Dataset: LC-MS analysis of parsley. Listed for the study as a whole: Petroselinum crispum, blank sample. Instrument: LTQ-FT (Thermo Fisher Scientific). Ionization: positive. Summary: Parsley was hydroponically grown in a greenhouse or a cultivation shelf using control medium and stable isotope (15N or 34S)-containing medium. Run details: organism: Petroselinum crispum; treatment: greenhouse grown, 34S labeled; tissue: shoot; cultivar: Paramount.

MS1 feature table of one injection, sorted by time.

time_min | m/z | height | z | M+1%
43.59 | 571.2555 | 6.4e4 | 1 | 21
43.59 | 515.2888 | 4.1e4 | - | -
43.59 | 614.2660 | 2.2e4 | - | -
43.62 | 622.3651 | 8.9e4 | 1 | 29
43.62 | 526.1707 | 2.9e4 | - | -
43.62 | 581.5527 | 2.8e4 | - | -
43.62 | 425.0928 | 2.7e4 | - | -
43.62 | 613.8854 | 2.5e4 | - | -
43.62 | 628.1882 | 2.2e4 | - | -
43.65 | 652.4122 | 1.1e5 | 1 | 27
43.65 | 639.1562 | 5.3e4 | 1 | 32
43.65 | 611.1612 | 4.9e4 | 1 | 33
43.65 | 537.3276 | 4.1e4 | - | -
43.65 | 479.2736 | 2.9e4 | 2 | 55
43.65 | 649.9654 | 2.5e4 | - | -
43.65 | 478.2757 | 2.3e4 | - | -
43.65 | 613.8639 | 2.2e4 | - | -
43.68 | 720.2506 | 3.7e4 | - | -
43.68 | 436.2180 | 3.3e4 | - | -
43.68 | 714.3912 | 2.5e4 | 1 | 34
43.72 | 574.2500 | 4.5e4 | 1 | 34
43.72 | 473.2020 | 4.1e4 | 1 | 25
43.72 | 679.3544 | 2.2e4 | 1 | 34
43.75 | 467.2255 | 8.1e4 | 1 | 19
43.75 | 474.3275 | 7.4e4 | 1 | 17
43.75 | 506.2997 | 2.2e4 | 1 | 35
43.78 | 370.1862 | 9.1e4 | 1 | 18
43.78 | 549.1457 | 3.2e4 | 1 | 23
43.78 | 540.3020 | 3.2e4 | 1 | 26
43.78 | 348.2019 | 2.8e4 | - | -
43.85 | 475.2177 | 6.1e4 | 1 | 30
43.85 | 482.2600 | 3.8e4 | 1 | 22
43.85 | 457.2435 | 2.4e4 | - | -
43.88 | 492.2079 | 1.0e5 | 1 | 22
43.88 | 542.2602 | 3.2e4 | 1 | 30
43.88 | 433.1133 | 2.7e4 | 1 | 29
43.88 | 467.2490 | 2.2e4 | 1 | 26
43.88 | 363.1802 | 2.2e4 | - | -
43.91 | 586.2499 | 6.2e4 | 1 | 28
43.91 | 501.2335 | 5.7e4 | 1 | 21
43.91 | 592.2242 | 3.6e4 | - | -
43.95 | 638.2298 | 4.2e4 | 1 | 26
43.98 | 399.1652 | 2.8e4 | 1 | 25
44.02 | 734.2300 | 2.9e4 | 1 | 37
44.08 | 538.2286 | 6.4e4 | 1 | 26
44.12 | 685.4012 | 2.4e4 | 1 | 49
44.12 | 627.3231 | 2.4e4 | 1 | 39
44.12 | 339.1076 | 2.4e4 | - | -
44.15 | 380.1917 | 2.2e4 | - | -
44.18 | 509.2233 | 3.4e4 | 1 | 25
44.18 | 701.1944 | 2.2e4 | 1 | 32
44.21 | 585.2342 | 4.6e4 | 1 | 16
44.21 | 435.1288 | 3.8e4 | 1 | 17
44.24 | 529.2680 | 6.6e4 | 1 | 17
44.24 | 592.3366 | 4.3e4 | 1 | 24
44.24 | 696.3867 | 3.4e4 | 2 | 81
44.27 | 615.2813 | 7.2e4 | 1 | 24
44.27 | 362.1095 | 7.0e4 | 1 | 18
44.27 | 591.3593 | 2.8e4 | 1 | 24
44.31 | 611.1612 | 7.4e4 | 1 | 31
44.31 | 622.3834 | 7.4e4 | 1 | 28
44.31 | 666.3916 | 4.5e4 | 1 | 31
44.31 | 748.2685 | 4.2e4 | 1 | 37
44.31 | 637.1408 | 3.7e4 | 1 | 26
44.31 | 559.3152 | 3.1e4 | 1 | 29
44.31 | 650.0031 | 2.7e4 | - | -
44.31 | 613.8920 | 2.0e4 | - | -
44.34 | 757.1983 | 5.1e4 | 1 | 37
44.34 | 423.1288 | 4.6e4 | 1 | 19
44.34 | 207.1015 | 4.5e4 | 1 | 11
44.34 | 696.4388 | 4.0e4 | 1 | 33
44.34 | 667.1515 | 3.1e4 | 1 | 33
44.34 | 348.2019 | 3.0e4 | 1 | 19
44.37 | 790.3505 | 5.8e4 | 1 | 34
44.37 | 207.1006 | 2.3e4 | 1 | 21
44.37 | 526.2037 | 2.1e4 | - | -
44.41 | 432.2231 | 2.7e4 | - | -
44.41 | 391.2844 | 2.2e4 | - | -
44.43 | 699.2657 | 4.3e4 | 1 | 45
44.47 | 711.2881 | 4.3e4 | 1 | 44
44.47 | 1065.2738 | 2.7e4 | 1 | 53
44.47 | 526.1826 | 2.2e4 | - | -
44.47 | 520.2030 | 2.0e4 | - | -
44.50 | 371.2091 | 4.2e4 | 1 | 11
44.50 | 610.2347 | 2.1e4 | - | -
44.53 | 727.2087 | 8.1e4 | 1 | 41
44.53 | 353.1991 | 6.7e4 | 1 | 19
44.53 | 416.2676 | 5.6e4 | 1 | 16
44.53 | 465.1030 | 2.9e4 | - | -
44.53 | 550.3262 | 2.5e4 | 1 | 22
44.53 | 574.2501 | 2.5e4 | 1 | 24
44.56 | 697.1623 | 7.4e4 | 1 | 33
44.56 | 581.5759 | 3.5e4 | - | -
44.56 | 526.1892 | 3.4e4 | - | -
44.56 | 611.2338 | 3.3e4 | 1 | 48
44.56 | 649.9901 | 3.1e4 | - | -
44.56 | 613.8807 | 2.8e4 | - | -
44.56 | 480.4304 | 2.4e4 | - | -
44.56 | 736.6560 | 2.3e4 | - | -
44.56 | 690.6162 | 2.2e4 | - | -
44.59 | 481.2050 | 7.9e4 | 1 | 17
44.59 | 488.3070 | 7.0e4 | 1 | 24
44.59 | 479.1030 | 2.2e4 | - | -
44.62 | 677.1933 | 6.2e4 | 1 | 30
44.62 | 492.1717 | 2.3e4 | 1 | 28
44.62 | 635.2721 | 2.1e4 | 1 | 47
44.65 | 497.1143 | 6.8e4 | 1 | 18
44.65 | 401.1809 | 5.1e4 | 1 | 25
44.65 | 659.1833 | 3.5e4 | - | -
44.65 | 736.6742 | 2.0e4 | - | -
44.69 | 518.3542 | 6.8e4 | 1 | 31
44.69 | 633.2399 | 5.8e4 | 1 | 30
44.69 | 503.2494 | 3.3e4 | - | -
44.69 | 804.2362 | 2.6e4 | - | -
44.69 | 694.1974 | 2.1e4 | - | -
44.69 | 738.2080 | 2.1e4 | - | -
44.72 | 511.2521 | 9.1e4 | 1 | 19
44.72 | 740.2036 | 3.3e4 | 1 | 29
44.72 | 650.0175 | 2.9e4 | - | -
44.72 | 1381.2456 | 2.1e4 | - | -
44.76 | 682.1611 | 1.1e5 | 1 | 34
44.76 | 685.4016 | 2.4e4 | 1 | 55
44.76 | 348.2018 | 2.2e4 | - | -
44.79 | 465.2336 | 7.9e4 | 1 | 25
44.79 | 680.1655 | 7.7e4 | 1 | 27
44.79 | 622.1990 | 5.4e4 | 1 | 28
44.79 | 482.2602 | 3.8e4 | 1 | 26
44.79 | 685.1989 | 2.8e4 | 1 | 46
44.79 | 406.2076 | 2.5e4 | - | -
44.82 | 389.1809 | 5.9e4 | 1 | 18
44.82 | 482.2238 | 5.7e4 | 1 | 21
44.82 | 581.6038 | 3.4e4 | - | -
44.82 | 526.2132 | 3.1e4 | - | -
44.82 | 650.0263 | 3.0e4 | - | -
44.82 | 613.9140 | 2.4e4 | - | -
44.82 | 480.4589 | 2.2e4 | - | -
44.85 | 550.3228 | 4.8e4 | 1 | 32
44.85 | 1026.5507 | 4.2e4 | 1 | 54
44.85 | 634.2353 | 2.9e4 | 1 | 38
44.85 | 522.7562 | 2.8e4 | 2 | 68
44.85 | 467.2853 | 2.1e4 | - | -
44.88 | 699.3808 | 5.2e4 | - | -
44.88 | 604.1823 | 3.6e4 | - | -
44.88 | 537.3277 | 2.8e4 | - | -
44.88 | 475.2179 | 2.7e4 | 1 | 30
44.95 | 585.3308 | 8.9e4 | 1 | 29
44.95 | 573.2947 | 4.7e4 | 1 | 26
44.95 | 815.2153 | 3.3e4 | 1 | 19
44.95 | 629.2613 | 3.2e4 | 1 | 22
44.95 | 636.3632 | 2.8e4 | 1 | 24
44.98 | 476.2130 | 1.1e5 | 1 | 22
44.98 | 434.2023 | 5.8e4 | 1 | 21
44.98 | 648.2142 | 3.4e4 | 1 | 33
44.98 | 752.2620 | 3.2e4 | 1 | 37
44.98 | 659.3083 | 3.0e4 | 1 | 26
44.98 | 666.4105 | 2.8e4 | 1 | 33
45.01 | 511.1451 | 2.9e4 | 1 | 22
45.05 | 613.8942 | 2.1e4 | - | -
45.08 | 637.1408 | 6.5e4 | 1 | 38
45.08 | 697.3652 | 2.4e4 | - | -
45.12 | 783.2451 | 9.8e4 | 1 | 32
45.12 | 506.2237 | 6.8e4 | 1 | 25
45.15 | 781.2498 | 6.1e4 | 1 | 36
45.15 | 701.3964 | 3.8e4 | 1 | 31
45.15 | 526.2196 | 2.9e4 | - | -
45.15 | 409.1495 | 2.3e4 | - | -
45.15 | 480.4594 | 2.2e4 | - | -
45.18 | 348.2019 | 6.2e4 | 1 | 17
45.18 | 695.2933 | 2.6e4 | - | -
45.21 | 520.2030 | 1.1e5 | 1 | 20
45.21 | 569.1871 | 4.1e4 | 1 | 29
45.21 | 611.1612 | 2.7e4 | 1 | 30
45.25 | 695.1233 | 3.8e4 | 1 | 29
45.25 | 430.2649 | 3.2e4 | - | -
45.28 | 427.1601 | 6.3e4 | 1 | 23
45.28 | 444.1866 | 5.4e4 | 1 | 20
45.28 | 505.3374 | 3.4e4 | 1 | 21
45.28 | 540.3748 | 2.2e4 | - | -
45.31 | 473.2021 | 3.5e4 | - | -
45.31 | 452.1191 | 2.9e4 | - | -
45.31 | 484.3121 | 2.3e4 | - | -
45.31 | 522.2187 | 2.2e4 | - | -
45.31 | 406.2435 | 2.0e4 | - | -
45.34 | 865.3349 | 1.0e5 | 1 | 38
45.34 | 882.3617 | 3.6e4 | 1 | 47
45.34 | 899.2106 | 2.8e4 | 1 | 40
45.37 | 862.2991 | 1.1e5 | 1 | 42
45.37 | 415.1601 | 8.1e4 | 1 | 18
45.37 | 451.0638 | 2.6e4 | - | -
45.37 | 436.2178 | 2.4e4 | - | -
45.40 | 480.4439 | 3.5e4 | - | -
45.40 | 552.5082 | 2.8e4 | - | -
45.40 | 395.0973 | 2.7e4 | - | -
45.40 | 409.2693 | 2.3e4 | - | -
45.43 | 479.1038 | 7.9e4 | 1 | 16
45.43 | 581.5921 | 5.5e4 | - | -
45.43 | 526.2056 | 5.0e4 | - | -
45.43 | 526.1990 | 4.9e4 | - | -
45.43 | 650.0107 | 4.5e4 | - | -
45.43 | 472.1453 | 4.1e4 | - | -
